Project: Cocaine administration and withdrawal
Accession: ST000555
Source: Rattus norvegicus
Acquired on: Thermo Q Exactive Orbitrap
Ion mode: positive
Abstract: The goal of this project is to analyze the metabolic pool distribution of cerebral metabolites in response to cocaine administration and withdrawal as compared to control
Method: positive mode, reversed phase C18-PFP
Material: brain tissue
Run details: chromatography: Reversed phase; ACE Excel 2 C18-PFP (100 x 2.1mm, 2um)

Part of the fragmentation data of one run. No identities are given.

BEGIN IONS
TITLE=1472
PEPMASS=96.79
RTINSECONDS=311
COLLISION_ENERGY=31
55.01 77
67.14 16
69.21 100
79.19 24
END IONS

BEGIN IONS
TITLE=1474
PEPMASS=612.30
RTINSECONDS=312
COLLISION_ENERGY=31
355.13 16
356.15 16
565.35 43
567.27 11
579.31 21
580.36 14
581.22 16
593.41 22
594.62 36
595.39 100
END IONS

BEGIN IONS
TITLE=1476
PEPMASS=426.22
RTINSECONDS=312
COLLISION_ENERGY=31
355.23 21
373.16 100
381.02 11
383.04 3
390.25 3
391.04 11
393.23 4
407.34 3
408.33 2
409.27 3
END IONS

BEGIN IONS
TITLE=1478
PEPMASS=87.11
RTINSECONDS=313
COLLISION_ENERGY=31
55.16 100
57.18 8
69.14 63
END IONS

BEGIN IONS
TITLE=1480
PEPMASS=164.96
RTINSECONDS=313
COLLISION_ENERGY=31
117.99 2
131.99 17
132.98 100
133.96 6
150.91 2
END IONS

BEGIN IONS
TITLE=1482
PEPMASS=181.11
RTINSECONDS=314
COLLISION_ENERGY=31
116.15 9
132.18 4
133.12 63
134.13 100
135.12 22
149.07 5
160.93 3
161.98 3
163.07 7
END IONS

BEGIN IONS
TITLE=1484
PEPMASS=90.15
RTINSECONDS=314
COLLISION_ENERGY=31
58.29 3
59.39 4
61.78 63
72.09 100
73.15 6
90.11 7
END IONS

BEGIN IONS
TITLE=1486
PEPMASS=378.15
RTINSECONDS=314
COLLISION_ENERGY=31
144.94 30
216.01 2
216.83 16
288.47 7
289.10 28
360.89 100
END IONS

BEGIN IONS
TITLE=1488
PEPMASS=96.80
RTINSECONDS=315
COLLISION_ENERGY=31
54.55 10
55.19 63
67.17 8
69.15 100
79.33 16
97.14 29
END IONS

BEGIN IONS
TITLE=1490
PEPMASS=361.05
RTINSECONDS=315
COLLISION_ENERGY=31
217.18 13
269.39 23
287.93 11
289.13 16
290.13 14
330.99 12
342.26 12
343.17 24
346.20 18
361.19 100
END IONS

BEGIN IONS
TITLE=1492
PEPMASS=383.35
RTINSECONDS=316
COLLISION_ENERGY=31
213.43 15
312.23 14
319.18 34
326.98 31
337.29 89
351.18 51
352.12 28
364.64 18
365.32 86
383.44 100
END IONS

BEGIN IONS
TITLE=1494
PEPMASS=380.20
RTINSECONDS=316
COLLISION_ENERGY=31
145.02 10
145.98 7
216.83 8
217.85 5
289.10 9
289.98 18
361.89 100
363.06 5
END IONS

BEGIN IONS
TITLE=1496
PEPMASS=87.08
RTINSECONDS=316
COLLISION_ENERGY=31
55.07 100
57.12 8
69.13 56
END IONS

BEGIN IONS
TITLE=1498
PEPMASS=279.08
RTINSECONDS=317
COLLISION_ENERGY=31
149.06 25
204.87 100
END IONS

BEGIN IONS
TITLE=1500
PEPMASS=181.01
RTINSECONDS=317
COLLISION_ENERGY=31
116.13 7
132.13 3
133.14 60
134.12 100
135.09 17
149.01 5
160.90 2
162.02 4
163.09 7
END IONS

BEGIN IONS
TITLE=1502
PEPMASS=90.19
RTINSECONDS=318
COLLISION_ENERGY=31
57.70 2
60.60 5
61.24 7
62.04 59
72.05 100
73.16 8
90.22 3
END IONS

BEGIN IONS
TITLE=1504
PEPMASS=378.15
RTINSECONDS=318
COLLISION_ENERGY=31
144.98 32
216.11 5
216.77 15
288.93 39
360.26 13
360.96 100
END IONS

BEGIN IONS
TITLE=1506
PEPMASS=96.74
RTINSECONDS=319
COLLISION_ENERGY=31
55.19 68
68.99 100
79.18 21
END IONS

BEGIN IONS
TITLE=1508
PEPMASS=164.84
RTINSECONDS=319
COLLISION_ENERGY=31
117.97 2
132.03 25
132.97 100
133.96 6
END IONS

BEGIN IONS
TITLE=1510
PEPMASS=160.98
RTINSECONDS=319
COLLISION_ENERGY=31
114.10 5
115.05 4
117.09 11
118.17 3
128.00 11
129.09 100
133.12 4
142.06 6
143.11 12
144.06 4
END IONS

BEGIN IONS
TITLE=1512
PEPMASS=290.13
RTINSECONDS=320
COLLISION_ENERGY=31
214.96 4
228.11 3
242.95 4
244.04 3
256.96 6
258.08 3
259.10 3
271.14 9
272.32 12
273.02 100
END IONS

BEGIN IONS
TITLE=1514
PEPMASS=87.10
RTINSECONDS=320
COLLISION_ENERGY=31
55.06 100
57.10 11
69.10 50
END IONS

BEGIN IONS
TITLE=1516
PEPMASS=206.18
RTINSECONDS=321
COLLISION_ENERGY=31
174.07 4
187.16 2
191.12 100
END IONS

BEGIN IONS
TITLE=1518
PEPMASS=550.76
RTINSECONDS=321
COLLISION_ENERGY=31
298.40 23
299.44 3
517.32 1
518.39 1
519.36 1
531.50 1
532.55 1
533.39 1
550.72 100
END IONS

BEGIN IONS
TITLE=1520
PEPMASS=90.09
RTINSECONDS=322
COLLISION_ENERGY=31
58.11 5
60.37 4
61.20 6
61.97 52
72.11 100
END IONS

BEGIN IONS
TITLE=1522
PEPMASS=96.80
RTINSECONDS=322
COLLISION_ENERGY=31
55.10 100
69.03 52
79.13 37
97.19 22
END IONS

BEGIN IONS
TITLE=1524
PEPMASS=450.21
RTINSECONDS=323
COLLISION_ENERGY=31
144.95 23
215.74 3
216.75 12
288.30 4
288.97 38
360.90 8
432.94 100
END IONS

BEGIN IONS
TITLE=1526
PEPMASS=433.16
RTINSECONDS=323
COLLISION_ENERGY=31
145.10 35
216.90 44
288.85 32
351.15 41
361.17 30
373.14 43
388.66 32
401.08 87
403.98 33
415.19 100
END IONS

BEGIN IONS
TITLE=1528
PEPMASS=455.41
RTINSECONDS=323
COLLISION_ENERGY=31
238.16 18
260.14 13
292.96 27
365.21 16
383.41 46
390.38 14
405.95 26
437.15 100
438.11 25
455.27 16
END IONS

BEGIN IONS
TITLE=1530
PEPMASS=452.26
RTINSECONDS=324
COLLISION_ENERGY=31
144.92 11
145.95 5
216.48 7
217.64 5
288.89 12
289.92 23
361.95 5
433.39 16
434.06 100
435.13 9
END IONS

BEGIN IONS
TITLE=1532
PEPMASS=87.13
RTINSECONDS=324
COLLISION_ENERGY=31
55.07 100
57.22 10
69.12 49
END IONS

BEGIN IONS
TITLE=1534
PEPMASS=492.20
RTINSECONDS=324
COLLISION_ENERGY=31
275.79 31
381.25 36
433.11 35
445.08 27
459.17 100
460.20 40
461.33 40
473.31 72
474.34 60
483.16 57
END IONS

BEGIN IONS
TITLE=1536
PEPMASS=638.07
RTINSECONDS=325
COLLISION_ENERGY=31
337.31 18
339.44 19
565.26 23
581.39 31
601.41 52
604.61 18
605.40 30
618.64 33
619.44 100
636.50 81
END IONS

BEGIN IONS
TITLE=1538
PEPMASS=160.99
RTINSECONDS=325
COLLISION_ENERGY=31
101.15 2
114.13 2
115.17 2
117.07 9
128.18 11
129.02 100
133.05 2
142.03 5
143.05 12
144.16 2
END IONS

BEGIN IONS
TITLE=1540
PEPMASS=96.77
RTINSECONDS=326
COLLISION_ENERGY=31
55.16 100
69.20 22
END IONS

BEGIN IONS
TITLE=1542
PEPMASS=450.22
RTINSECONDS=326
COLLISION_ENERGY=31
144.56 7
145.20 15
216.11 3
216.80 14
288.98 42
361.09 7
431.65 3
432.98 100
END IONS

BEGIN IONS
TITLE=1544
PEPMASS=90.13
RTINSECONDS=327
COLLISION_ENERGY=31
58.13 6
60.85 10
61.98 56
72.13 100
73.04 6
90.30 3
END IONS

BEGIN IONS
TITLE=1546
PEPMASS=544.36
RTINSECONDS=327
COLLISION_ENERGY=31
184.14 24
526.31 100
527.35 4
END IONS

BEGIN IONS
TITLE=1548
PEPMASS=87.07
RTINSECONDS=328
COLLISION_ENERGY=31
55.06 100
57.16 8
69.09 58
END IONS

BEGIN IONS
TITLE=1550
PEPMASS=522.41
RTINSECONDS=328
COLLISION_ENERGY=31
215.80 3
216.85 15
288.38 10
288.98 45
360.91 14
391.25 5
432.92 11
503.40 5
504.41 15
505.04 100
END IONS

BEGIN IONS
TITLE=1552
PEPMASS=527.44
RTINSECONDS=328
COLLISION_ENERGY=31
232.62 16
265.09 14
327.46 20
455.42 17
481.31 48
482.37 13
509.05 100
510.19 18
517.49 20
527.31 27
END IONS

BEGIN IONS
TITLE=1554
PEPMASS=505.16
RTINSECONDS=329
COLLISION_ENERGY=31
264.52 66
282.30 59
289.26 94
454.19 53
472.26 62
473.23 93
475.13 61
477.30 78
487.17 100
491.28 60
END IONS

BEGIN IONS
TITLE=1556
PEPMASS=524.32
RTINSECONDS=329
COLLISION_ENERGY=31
216.84 7
288.44 5
289.06 18
289.98 23
361.20 5
362.00 9
433.94 8
505.37 14
506.04 100
507.05 6
END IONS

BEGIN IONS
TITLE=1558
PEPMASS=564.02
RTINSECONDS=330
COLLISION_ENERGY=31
347.22 13
425.37 18
517.06 16
530.15 10
530.81 16
531.55 20
544.91 26
545.70 21
546.55 18
562.45 100
END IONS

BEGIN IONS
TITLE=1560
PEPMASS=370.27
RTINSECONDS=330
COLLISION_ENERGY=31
135.20 23
147.20 20
161.16 31
203.24 26
243.27 53
257.20 21
261.17 41
287.32 23
335.31 25
353.22 100
END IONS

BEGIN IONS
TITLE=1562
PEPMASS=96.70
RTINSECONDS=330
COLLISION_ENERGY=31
55.27 100
67.11 13
69.15 31
77.96 14
79.24 16
END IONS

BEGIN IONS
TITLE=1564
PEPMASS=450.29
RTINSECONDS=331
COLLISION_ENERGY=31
144.97 18
216.09 4
216.75 14
288.82 39
360.53 6
361.14 9
418.36 3
431.39 6
432.39 16
433.12 100
END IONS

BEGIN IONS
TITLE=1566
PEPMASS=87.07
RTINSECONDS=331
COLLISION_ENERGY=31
55.09 100
57.18 8
69.08 53
END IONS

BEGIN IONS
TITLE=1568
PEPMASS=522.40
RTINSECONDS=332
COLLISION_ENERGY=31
177.03 3
184.05 32
216.69 12
288.22 4
288.98 35
360.99 9
433.04 8
503.91 5
504.90 100
END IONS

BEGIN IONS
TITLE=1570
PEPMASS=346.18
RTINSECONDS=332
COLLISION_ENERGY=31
285.08 4
311.30 23
313.00 11
327.26 2
329.06 100
END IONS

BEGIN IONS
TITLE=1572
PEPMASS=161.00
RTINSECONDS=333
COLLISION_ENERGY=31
117.07 8
128.00 7
129.02 100
133.13 3
142.05 3
143.12 6
144.21 2
END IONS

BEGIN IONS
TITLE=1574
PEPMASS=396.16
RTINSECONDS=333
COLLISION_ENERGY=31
153.00 43
264.57 31
287.25 25
321.18 35
351.29 25
363.21 100
365.28 43
377.36 82
378.26 39
379.47 55
END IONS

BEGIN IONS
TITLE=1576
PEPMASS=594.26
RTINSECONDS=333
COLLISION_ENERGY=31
216.85 11
288.24 10
288.96 65
360.27 5
360.92 20
432.19 6
432.97 22
505.08 15
576.45 19
577.07 100
END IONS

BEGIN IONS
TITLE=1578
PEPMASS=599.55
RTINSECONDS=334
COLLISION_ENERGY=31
254.52 18
290.74 18
437.00 18
508.44 22
527.40 24
535.21 23
580.43 44
581.21 100
582.22 38
599.58 43
END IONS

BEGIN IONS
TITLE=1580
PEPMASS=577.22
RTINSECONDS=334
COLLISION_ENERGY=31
237.32 52
489.48 46
504.23 91
517.07 100
520.36 70
531.21 99
545.55 98
559.24 78
559.86 43
577.21 75
END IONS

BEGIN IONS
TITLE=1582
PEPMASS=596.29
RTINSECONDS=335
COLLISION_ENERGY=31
288.39 9
289.06 32
289.96 23
361.08 9
361.94 9
432.94 12
433.95 14
506.04 9
577.08 32
578.00 100
END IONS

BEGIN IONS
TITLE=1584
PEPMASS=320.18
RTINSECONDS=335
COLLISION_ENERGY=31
161.15 31
174.50 48
175.32 37
211.01 89
211.89 26
221.17 37
246.78 31
267.19 25
285.19 56
303.21 100
END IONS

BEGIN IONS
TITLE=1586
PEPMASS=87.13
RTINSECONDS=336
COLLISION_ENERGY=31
55.09 100
57.12 11
69.09 64
87.10 2
END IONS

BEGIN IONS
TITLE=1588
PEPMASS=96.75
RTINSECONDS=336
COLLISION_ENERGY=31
55.24 62
69.24 100
79.25 41
END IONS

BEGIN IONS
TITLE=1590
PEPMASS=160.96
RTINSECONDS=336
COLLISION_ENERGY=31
101.13 3
114.10 3
114.99 2
117.16 9
128.05 11
129.02 100
133.10 4
142.07 3
143.15 12
144.13 3
END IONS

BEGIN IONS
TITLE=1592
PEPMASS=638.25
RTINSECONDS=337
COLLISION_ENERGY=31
339.38 32
359.24 48
549.41 31
577.57 39
603.38 29
605.40 100
607.44 46
619.48 41
620.43 29
621.54 27
END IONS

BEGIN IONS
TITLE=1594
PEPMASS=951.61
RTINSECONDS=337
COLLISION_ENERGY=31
605.53 74
645.43 100
646.97 44
647.62 74
918.04 44
919.20 69
931.55 88
932.75 76
933.74 70
936.03 45
END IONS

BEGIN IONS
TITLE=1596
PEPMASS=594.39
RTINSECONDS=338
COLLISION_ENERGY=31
216.36 8
217.01 6
288.84 70
360.94 21
432.89 19
505.13 9
561.42 23
562.39 13
576.50 22
577.15 100
END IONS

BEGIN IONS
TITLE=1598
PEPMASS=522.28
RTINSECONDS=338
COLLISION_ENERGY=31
288.48 11
289.09 34
293.21 12
360.50 6
361.19 8
432.97 9
489.29 10
503.31 13
504.92 100
522.67 10
END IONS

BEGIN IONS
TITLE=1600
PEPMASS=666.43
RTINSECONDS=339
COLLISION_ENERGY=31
288.38 17
288.98 72
360.99 25
431.20 17
432.43 18
433.04 25
504.80 30
576.85 19
648.49 29
649.14 100
END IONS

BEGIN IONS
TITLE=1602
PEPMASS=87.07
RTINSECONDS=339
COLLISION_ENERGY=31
55.06 100
57.17 11
69.15 55
END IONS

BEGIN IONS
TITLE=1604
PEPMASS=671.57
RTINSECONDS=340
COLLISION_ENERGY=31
289.95 12
290.84 15
303.26 22
317.66 17
415.31 13
435.17 16
599.58 36
636.38 13
652.89 100
653.87 31
END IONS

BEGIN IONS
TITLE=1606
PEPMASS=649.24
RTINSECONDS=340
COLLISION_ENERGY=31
279.23 20
394.73 17
395.42 16
603.64 19
616.53 14
617.36 14
630.03 13
630.89 18
631.78 17
647.62 100
END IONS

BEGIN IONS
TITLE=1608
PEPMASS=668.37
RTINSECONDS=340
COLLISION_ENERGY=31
289.06 40
290.00 30
360.96 14
361.94 18
433.03 14
433.92 24
505.83 21
577.79 18
649.42 22
650.09 100
END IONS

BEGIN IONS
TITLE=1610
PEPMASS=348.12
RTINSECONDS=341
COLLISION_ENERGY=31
223.06 15
291.30 11
315.16 15
317.25 13
319.25 11
321.32 12
329.28 24
330.60 45
331.23 100
343.23 10
END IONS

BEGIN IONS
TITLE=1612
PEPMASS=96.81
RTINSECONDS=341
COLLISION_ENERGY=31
55.11 100
67.20 32
68.09 22
69.05 82
79.06 90
97.09 11
END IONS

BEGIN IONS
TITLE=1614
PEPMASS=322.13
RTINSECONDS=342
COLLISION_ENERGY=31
135.18 4
161.09 4
163.16 4
207.14 5
221.24 10
235.22 5
269.28 10
287.36 14
303.22 4
305.21 100
END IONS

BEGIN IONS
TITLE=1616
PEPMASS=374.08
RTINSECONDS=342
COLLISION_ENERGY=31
299.01 21
327.12 20
341.15 81
342.13 25
343.07 35
345.12 47
347.00 22
355.16 55
357.07 100
358.22 29
END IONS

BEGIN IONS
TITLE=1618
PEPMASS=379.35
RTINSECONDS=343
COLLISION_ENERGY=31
144.99 15
263.90 3
269.26 3
276.96 5
288.93 32
290.31 4
346.46 14
347.36 11
360.88 100
361.97 15
END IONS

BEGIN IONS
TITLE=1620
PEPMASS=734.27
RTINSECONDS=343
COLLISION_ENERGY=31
349.30 44
365.33 54
645.43 43
687.51 47
700.83 59
701.50 97
702.91 44
715.48 100
716.50 58
717.55 41
END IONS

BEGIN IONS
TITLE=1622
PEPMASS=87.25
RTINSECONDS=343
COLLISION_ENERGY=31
55.06 100
56.25 4
57.17 11
69.14 65
END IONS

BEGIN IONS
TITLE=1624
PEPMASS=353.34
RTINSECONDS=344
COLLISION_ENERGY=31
217.07 49
269.32 29
306.12 27
307.29 35
311.21 44
320.49 39
321.19 100
325.49 29
334.25 32
335.19 66
END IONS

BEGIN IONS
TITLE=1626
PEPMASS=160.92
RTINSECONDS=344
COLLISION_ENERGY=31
117.08 6
128.12 6
129.12 100
133.20 2
142.01 3
143.04 6
END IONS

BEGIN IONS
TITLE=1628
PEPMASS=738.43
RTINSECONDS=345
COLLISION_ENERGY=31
288.43 29
289.08 94
361.04 37
432.34 23
433.00 43
504.76 52
577.00 27
649.13 22
720.58 36
721.27 100
END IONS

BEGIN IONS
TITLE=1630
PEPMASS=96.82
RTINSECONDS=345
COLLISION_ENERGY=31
55.01 69
69.08 100
78.92 76
END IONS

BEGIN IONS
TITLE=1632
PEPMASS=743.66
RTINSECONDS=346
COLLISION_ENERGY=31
290.28 12
291.21 16
434.26 25
602.53 14
671.65 29
680.69 20
699.75 13
708.62 15
725.32 100
743.81 13
END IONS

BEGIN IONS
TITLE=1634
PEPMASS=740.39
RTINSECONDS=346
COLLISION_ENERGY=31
288.40 12
289.01 63
290.02 12
360.95 22
432.91 31
504.96 27
577.03 20
720.44 15
721.19 100
722.14 42
END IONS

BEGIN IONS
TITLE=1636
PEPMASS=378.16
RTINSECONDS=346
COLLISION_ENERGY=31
145.00 24
180.81 7
216.75 28
288.88 30
345.20 13
346.27 13
347.17 16
359.40 8
360.31 14
360.94 100
END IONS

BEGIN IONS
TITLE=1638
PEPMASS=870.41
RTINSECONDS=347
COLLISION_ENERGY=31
571.54 5
573.53 48
575.46 7
599.45 45
601.55 2
835.62 9
853.59 100
END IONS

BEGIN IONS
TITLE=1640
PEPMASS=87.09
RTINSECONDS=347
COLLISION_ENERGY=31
55.13 100
57.10 11
59.12 4
69.07 78
END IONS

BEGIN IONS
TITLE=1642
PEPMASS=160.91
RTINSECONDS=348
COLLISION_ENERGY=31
117.10 6
128.29 9
129.01 100
142.11 3
143.03 6
END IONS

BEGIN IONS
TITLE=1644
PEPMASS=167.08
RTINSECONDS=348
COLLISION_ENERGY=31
120.15 2
135.08 100
152.88 2
END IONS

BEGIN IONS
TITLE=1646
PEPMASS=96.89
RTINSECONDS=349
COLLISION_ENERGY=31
55.24 93
68.10 15
69.15 100
89.07 31
97.16 25
END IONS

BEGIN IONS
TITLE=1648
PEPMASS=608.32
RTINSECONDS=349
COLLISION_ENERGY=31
547.24 4
551.29 5
558.27 4
559.43 10
574.82 8
575.58 12
576.41 6
589.59 35
590.31 100
591.19 82
END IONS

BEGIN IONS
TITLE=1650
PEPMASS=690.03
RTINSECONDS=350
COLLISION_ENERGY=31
319.37 25
321.32 31
545.34 32
602.52 47
615.48 23
656.64 26
657.42 100
670.35 48
671.54 98
672.79 31
END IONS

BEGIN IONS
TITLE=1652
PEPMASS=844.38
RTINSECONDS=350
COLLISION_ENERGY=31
545.43 15
547.38 23
549.44 48
571.53 30
573.47 25
575.54 8
599.41 27
601.55 8
809.54 25
827.52 100
END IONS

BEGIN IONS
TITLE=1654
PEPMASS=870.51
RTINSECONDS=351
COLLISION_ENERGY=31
571.40 6
573.47 56
575.53 7
599.48 44
631.50 25
632.55 8
835.63 11
836.76 6
852.94 10
853.63 100
END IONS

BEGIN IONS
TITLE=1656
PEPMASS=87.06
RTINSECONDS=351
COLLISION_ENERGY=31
55.13 100
57.12 8
69.13 59
END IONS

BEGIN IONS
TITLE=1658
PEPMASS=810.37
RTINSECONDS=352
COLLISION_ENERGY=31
288.38 16
289.06 100
360.82 53
432.99 53
504.29 18
504.97 51
552.28 16
577.01 34
648.82 23
793.11 83
END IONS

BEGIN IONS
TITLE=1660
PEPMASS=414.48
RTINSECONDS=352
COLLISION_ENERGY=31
171.06 6
189.15 10
301.11 100
302.18 17
305.28 11
321.23 8
371.23 8
381.25 8
395.30 8
397.38 8
END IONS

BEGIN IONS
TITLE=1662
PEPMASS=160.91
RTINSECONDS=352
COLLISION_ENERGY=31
117.08 6
128.09 6
129.03 100
142.04 3
143.14 7
END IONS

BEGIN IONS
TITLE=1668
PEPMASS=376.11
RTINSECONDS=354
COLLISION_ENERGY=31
359.05 100
END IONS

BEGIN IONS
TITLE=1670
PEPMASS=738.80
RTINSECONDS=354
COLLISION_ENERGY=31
429.52 15
473.17 16
475.32 17
597.48 12
695.42 100
705.32 19
706.73 12
707.54 22
719.46 23
721.49 26
END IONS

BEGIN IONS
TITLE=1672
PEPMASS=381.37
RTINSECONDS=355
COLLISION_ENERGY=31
164.49 34
200.08 31
228.04 64
336.92 32
339.25 22
349.17 100
349.94 20
363.04 38
364.27 17
366.28 18
END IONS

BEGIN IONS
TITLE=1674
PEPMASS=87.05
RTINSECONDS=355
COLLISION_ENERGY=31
55.08 100
57.13 10
59.15 3
69.06 48
END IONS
